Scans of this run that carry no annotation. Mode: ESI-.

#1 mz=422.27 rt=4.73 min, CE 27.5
<m_z>123.91 124.87 150.93 203.02 229.02 231.10 232.04 256.00 257.15 314.31 316.15 317.15 377.24 379.31 392.23 404.20 405.27 406.30</m_z>
<intensity>463 41 60 248 46 32 310 511 67 56 999 173 41 44 61 56 34 72</intensity>

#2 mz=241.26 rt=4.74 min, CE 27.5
<m_z>99.09 123.04 140.97 142.16 195.36 196.35 197.12 205.20 208.99 223.13 224.14 225.06</m_z>
<intensity>38 60 469 90 37 54 109 39 30 999 175 69</intensity>

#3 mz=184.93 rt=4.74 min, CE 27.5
<m_z>69.06 70.90 85.05 89.02 89.86 91.95 96.95 115.01 123.07 126.94 135.88 137.17 139.93 141.03 153.09 158.00 166.89 185.16</m_z>
<intensity>101 66 54 483 64 56 194 100 54 100 40 43 102 524 63 33 999 605</intensity>

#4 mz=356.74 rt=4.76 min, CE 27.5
<m_z>146.99 162.03 185.03 224.53 283.07 293.77 294.99 297.26 309.30 311.31 312.15 312.91 314.21 324.14 337.20 338.24 339.23 340.88</m_z>
<intensity>252 806 740 128 199 134 999 500 161 329 619 977 338 244 271 227 644 135</intensity>

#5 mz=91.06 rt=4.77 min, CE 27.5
<m_z>58.94 70.98 88.90 91.03</m_z>
<intensity>49 73 35 999</intensity>

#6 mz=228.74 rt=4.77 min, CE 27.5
<m_z>123.03 183.25 184.09 184.85 188.97 197.14 211.11</m_z>
<intensity>32 31 45 315 999 62 71</intensity>

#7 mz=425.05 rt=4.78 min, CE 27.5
<m_z>362.95 381.17 382.19</m_z>
<intensity>42 999 276</intensity>

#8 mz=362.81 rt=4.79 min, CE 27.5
<m_z>318.96</m_z>
<intensity>999</intensity>

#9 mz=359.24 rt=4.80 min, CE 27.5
<m_z>203.15 217.10 271.21 281.18 297.25 298.35 315.24 316.19 341.27 342.20</m_z>
<intensity>39 51 114 46 999 186 748 153 457 130</intensity>

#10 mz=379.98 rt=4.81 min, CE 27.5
<m_z>347.98</m_z>
<intensity>999</intensity>

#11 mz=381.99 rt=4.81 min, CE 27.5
<m_z>349.22 349.98</m_z>
<intensity>441 999</intensity>

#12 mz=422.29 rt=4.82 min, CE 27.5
<m_z>124.01 151.00 203.06 232.01 256.04 257.14 316.09 317.21 406.23</m_z>
<intensity>233 33 61 155 193 35 999 144 33</intensity>

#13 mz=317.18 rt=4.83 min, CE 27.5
<m_z>255.22 272.30 273.17</m_z>
<intensity>66 131 999</intensity>

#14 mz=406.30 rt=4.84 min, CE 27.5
<m_z>225.18 288.15 289.21 332.14 333.13 362.19 363.25 387.23</m_z>
<intensity>52 334 63 220 40 999 189 31</intensity>

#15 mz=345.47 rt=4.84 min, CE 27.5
<m_z>271.08 280.42 281.46 282.43 283.50 313.32 324.40 325.39 326.39 327.43</m_z>
<intensity>38 526 999 557 73 41 156 320 226 32</intensity>

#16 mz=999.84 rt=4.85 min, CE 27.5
<m_z>980.43 982.56 985.43</m_z>
<intensity>250 39 999</intensity>

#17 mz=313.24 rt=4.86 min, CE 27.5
<m_z>251.27 252.32 295.16 296.23</m_z>
<intensity>999 87 355 48</intensity>

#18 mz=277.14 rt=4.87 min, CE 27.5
<m_z>205.16 206.23 221.08 233.12 234.28</m_z>
<intensity>463 35 71 999 107</intensity>

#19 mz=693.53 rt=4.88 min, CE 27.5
<m_z>335.20 336.17 541.18 607.57 608.43 631.54 632.57 649.40 650.44 675.52 676.51</m_z>
<intensity>106 47 35 999 330 498 217 35 38 589 164</intensity>

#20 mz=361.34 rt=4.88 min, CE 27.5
<m_z>299.25 300.23 317.28 318.37 325.30 343.20 344.23</m_z>
<intensity>999 237 214 60 37 404 107</intensity>

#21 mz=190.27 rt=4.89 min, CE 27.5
<m_z>189.38 190.20</m_z>
<intensity>80 999</intensity>

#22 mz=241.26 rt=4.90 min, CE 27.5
<m_z>82.94 110.98 128.93 184.05 195.17 197.23 221.09 223.17 224.17</m_z>
<intensity>38 99 999 39 58 47 41 803 60</intensity>

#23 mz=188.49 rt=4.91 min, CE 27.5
<m_z>123.02 141.12 167.16 169.25 170.12 171.12 188.38</m_z>
<intensity>7 11 3 79 11 5 999</intensity>

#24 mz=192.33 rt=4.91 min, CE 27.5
<m_z>191.18 192.22</m_z>
<intensity>999 198</intensity>

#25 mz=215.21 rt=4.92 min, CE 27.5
<m_z>169.14 170.07 171.06 179.15 195.19 197.04 198.17</m_z>
<intensity>307 47 33 76 49 999 116</intensity>

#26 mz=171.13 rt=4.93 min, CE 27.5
<m_z>127.03 153.13 171.07</m_z>
<intensity>11 12 999</intensity>

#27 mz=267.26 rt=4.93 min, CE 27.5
<m_z>179.26 181.19 192.94 197.23 204.99 207.11 209.11 222.17 223.19 224.49 237.18 238.13 239.13 249.11 250.19</m_z>
<intensity>36 85 48 79 88 189 55 53 470 59 132 38 60 999 152</intensity>

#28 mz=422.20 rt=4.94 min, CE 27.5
<m_z>123.96 151.00 203.06 228.89 231.02 232.09 256.04 257.19 314.25 316.09 317.24 377.20 390.03 392.17 405.17 406.27</m_z>
<intensity>464 34 248 57 33 205 320 36 54 999 159 38 70 66 44 43</intensity>

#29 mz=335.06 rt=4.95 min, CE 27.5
<m_z>203.17 207.05 221.18 247.19 255.36 259.21 273.22 277.25 289.30 290.33 294.84 299.21 315.26 316.43 317.21 318.37</m_z>
<intensity>61 78 49 257 57 74 51 74 37 40 241 170 69 140 999 90</intensity>

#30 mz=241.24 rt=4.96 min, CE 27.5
<m_z>113.02 127.11 128.11 129.08 184.19 197.20 223.18 224.01 225.05</m_z>
<intensity>340 999 49 56 196 84 301 58 50</intensity>

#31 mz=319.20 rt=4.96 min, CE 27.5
<m_z>119.94 137.10 257.12 275.17 301.14 302.23</m_z>
<intensity>35 31 115 162 999 161</intensity>

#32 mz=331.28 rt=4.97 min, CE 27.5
<m_z>313.29 314.38 331.37</m_z>
<intensity>999 261 51</intensity>

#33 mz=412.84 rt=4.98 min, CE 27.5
<m_z>369.00</m_z>
<intensity>999</intensity>

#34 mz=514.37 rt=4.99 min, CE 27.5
<m_z>351.26 353.25 354.40 369.42 370.47 371.36 372.38 388.16 389.33 412.43 414.27 430.35 432.52 450.38 496.40 497.29 512.21 514.34</m_z>
<intensity>15 69 18 12 17 16 11 8 12 13 8 20 10 13 70 24 15 999</intensity>

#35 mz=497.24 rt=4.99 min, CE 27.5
<m_z>171.87 172.90 341.24 417.25 418.20 479.30</m_z>
<intensity>278 127 33 999 228 58</intensity>

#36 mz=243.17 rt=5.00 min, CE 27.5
<m_z>96.87 99.04 127.14 197.14 198.16 207.13 223.16 224.12 225.19 243.34</m_z>
<intensity>48 71 164 999 130 159 174 161 241 55</intensity>

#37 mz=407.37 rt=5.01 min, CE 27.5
<m_z>251.18 289.23 325.32 327.32 328.38 343.30 344.37 345.35 346.40 353.30 354.27 371.31 389.24</m_z>
<intensity>63 143 64 105 30 750 204 999 240 147 34 127 76</intensity>

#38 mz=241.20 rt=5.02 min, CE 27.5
<m_z>83.00 139.09 157.12 197.09 223.12 224.14</m_z>
<intensity>118 46 239 153 999 121</intensity>

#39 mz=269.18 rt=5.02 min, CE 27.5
<m_z>169.09 171.03 195.11 196.91 223.17 224.09 249.15 250.32 251.21 252.20</m_z>
<intensity>396 72 56 63 197 41 64 72 999 90</intensity>

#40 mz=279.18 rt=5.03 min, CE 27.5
<m_z>233.17 234.13 235.22 261.12 262.10</m_z>
<intensity>930 45 41 999 34</intensity>

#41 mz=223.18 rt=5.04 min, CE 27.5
<m_z>96.10 123.96 141.04 195.01 205.10 223.09</m_z>
<intensity>137 124 999 44 70 31</intensity>

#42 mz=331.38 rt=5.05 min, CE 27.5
<m_z>313.32 314.27 331.28</m_z>
<intensity>999 230 50</intensity>

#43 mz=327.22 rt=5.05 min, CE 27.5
<m_z>165.07 197.12 251.16 265.17 277.27 295.23 296.26 297.29 308.43 309.24 310.34</m_z>
<intensity>34 36 76 366 41 999 193 67 67 154 43</intensity>

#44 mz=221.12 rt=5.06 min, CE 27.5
<m_z>123.08 177.12 203.18</m_z>
<intensity>57 999 93</intensity>

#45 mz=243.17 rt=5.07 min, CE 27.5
<m_z>84.99 141.01 197.14 198.14 199.20 207.12 223.23 224.47 225.17</m_z>
<intensity>31 128 999 68 34 80 84 33 130</intensity>

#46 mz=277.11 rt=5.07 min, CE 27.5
<m_z>205.12 233.08</m_z>
<intensity>613 999</intensity>

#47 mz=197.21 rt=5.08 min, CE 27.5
<m_z>83.04 152.19 153.10 154.00 165.08 179.12 180.27 197.11</m_z>
<intensity>11 7 18 14 37 207 15 999</intensity>

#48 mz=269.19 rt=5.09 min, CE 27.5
<m_z>126.97 139.06 141.06 155.05 157.13 190.21 197.21 213.16 221.45 223.15 224.07 225.17 226.20 233.26 249.48 251.08 252.18 269.28</m_z>
<intensity>133 247 284 119 132 42 32 33 35 88 40 999 126 37 38 883 73 61</intensity>

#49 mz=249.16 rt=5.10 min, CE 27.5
<m_z>205.14 206.13</m_z>
<intensity>999 123</intensity>

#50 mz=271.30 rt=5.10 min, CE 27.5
<m_z>143.13 144.05 155.17 211.20 225.16 226.20 251.22 252.32 253.20 254.24</m_z>
<intensity>90 59 53 41 812 279 45 169 999 142</intensity>

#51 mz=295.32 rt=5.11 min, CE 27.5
<m_z>183.13 185.02 186.14 189.01 251.23 277.24 278.20</m_z>
<intensity>77 726 56 46 53 999 180</intensity>

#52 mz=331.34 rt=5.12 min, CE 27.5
<m_z>313.20 314.27 331.25</m_z>
<intensity>999 231 47</intensity>

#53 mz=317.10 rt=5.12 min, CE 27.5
<m_z>273.12</m_z>
<intensity>999</intensity>

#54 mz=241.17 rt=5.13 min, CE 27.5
<m_z>141.06</m_z>
<intensity>999</intensity>

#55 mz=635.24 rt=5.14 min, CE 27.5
<m_z>245.04 307.03 407.29 408.30 463.36 481.28 482.33 543.15</m_z>
<intensity>58 63 999 169 96 226 34 120</intensity>

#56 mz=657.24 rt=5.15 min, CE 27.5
<m_z>245.05 253.22 328.99 381.13 403.12 481.23 482.28 565.21 566.20</m_z>
<intensity>328 124 472 32 76 999 179 502 93</intensity>

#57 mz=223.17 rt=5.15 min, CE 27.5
<m_z>205.06 223.16</m_z>
<intensity>999 295</intensity>

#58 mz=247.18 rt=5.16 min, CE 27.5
<m_z>149.13 203.16</m_z>
<intensity>103 999</intensity>

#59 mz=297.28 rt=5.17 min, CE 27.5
<m_z>169.15 179.13 183.17 185.05 197.11 198.15 237.29 251.22 252.27 279.19 280.21</m_z>
<intensity>233 52 37 237 340 50 32 129 35 999 216</intensity>

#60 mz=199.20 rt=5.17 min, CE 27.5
<m_z>181.15 199.07</m_z>
<intensity>8 999</intensity>

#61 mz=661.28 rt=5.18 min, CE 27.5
<m_z>245.11 307.06 433.28 434.38 489.27 507.23 508.40 569.21</m_z>
<intensity>66 65 999 196 70 287 55 133</intensity>

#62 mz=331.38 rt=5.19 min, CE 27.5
<m_z>279.22 313.31 314.25 331.24</m_z>
<intensity>32 999 226 46</intensity>

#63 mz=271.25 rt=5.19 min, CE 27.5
<m_z>96.95 99.10 155.03 225.17 226.24 235.12 251.19 252.15 253.14 254.21</m_z>
<intensity>32 62 245 999 165 159 153 73 254 37</intensity>

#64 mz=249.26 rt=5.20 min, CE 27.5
<m_z>151.13 204.31 205.15 231.13</m_z>
<intensity>63 124 999 166</intensity>

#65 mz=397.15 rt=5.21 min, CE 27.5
<m_z>287.18 340.20 341.12 342.17 352.39 353.19 355.16 369.14 370.11 394.95 397.26</m_z>
<intensity>69 81 72 33 31 85 62 999 227 38 56</intensity>

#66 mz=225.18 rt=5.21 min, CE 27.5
<m_z>207.24 225.14</m_z>
<intensity>48 999</intensity>

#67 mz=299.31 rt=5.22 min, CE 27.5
<m_z>154.93 167.07 169.17 182.99 183.99 184.92 185.94 198.02 234.20 239.24 253.27 254.26 255.25 280.16 281.25 282.30 299.24</m_z>
<intensity>30 39 88 296 370 252 39 31 34 92 572 253 36 64 999 213 72</intensity>

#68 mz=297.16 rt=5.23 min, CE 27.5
<m_z>139.16 155.04 169.80 182.99 183.98 197.07 198.05 212.07 225.19 233.21 251.24 253.25 254.20 279.29 297.16</m_z>
<intensity>182 173 35 999 137 38 89 34 39 59 42 804 114 42 153</intensity>

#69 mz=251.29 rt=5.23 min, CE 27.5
<m_z>152.10 205.18 206.09 207.15 232.16 248.16</m_z>
<intensity>35 101 999 80 110 68</intensity>

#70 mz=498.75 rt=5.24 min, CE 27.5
<m_z>225.03 249.24 351.29 417.45 419.22 425.38 426.19 428.39 435.31 441.28 453.32 454.40 455.29 465.22 479.23 480.19 481.35 498.74</m_z>
<intensity>311 678 115 138 95 999 252 93 100 100 142 152 115 93 145 150 282 119</intensity>

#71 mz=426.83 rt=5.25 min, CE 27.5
<m_z>213.07 319.23 320.21 321.34 368.28 369.28 383.36 407.39</m_z>
<intensity>32 999 167 91 145 66 41 43</intensity>

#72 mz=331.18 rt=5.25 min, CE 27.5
<m_z>313.24 314.25 331.23</m_z>
<intensity>999 211 47</intensity>

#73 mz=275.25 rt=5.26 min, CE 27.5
<m_z>177.13 231.21 257.25</m_z>
<intensity>123 999 53</intensity>

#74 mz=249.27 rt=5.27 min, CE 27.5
<m_z>151.15 205.11 231.23</m_z>
<intensity>49 999 87</intensity>

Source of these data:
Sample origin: Rattus norvegicus
MS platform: Thermo Q Exactive Orbitrap
Preparation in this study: Brain hemisphere flash frozen in liquid nitrogen; reversed phase ACE Excel 2 C18-PFP column (100 x 2.1 mm, 2 um); Thermo Q Exactive Orbitrap, positive and negative modes.
Material: brain tissue
Method: negative mode, reversed phase C18-PFP
Sample: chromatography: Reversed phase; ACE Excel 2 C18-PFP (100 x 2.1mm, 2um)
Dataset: Cocaine administration and withdrawal
Accession: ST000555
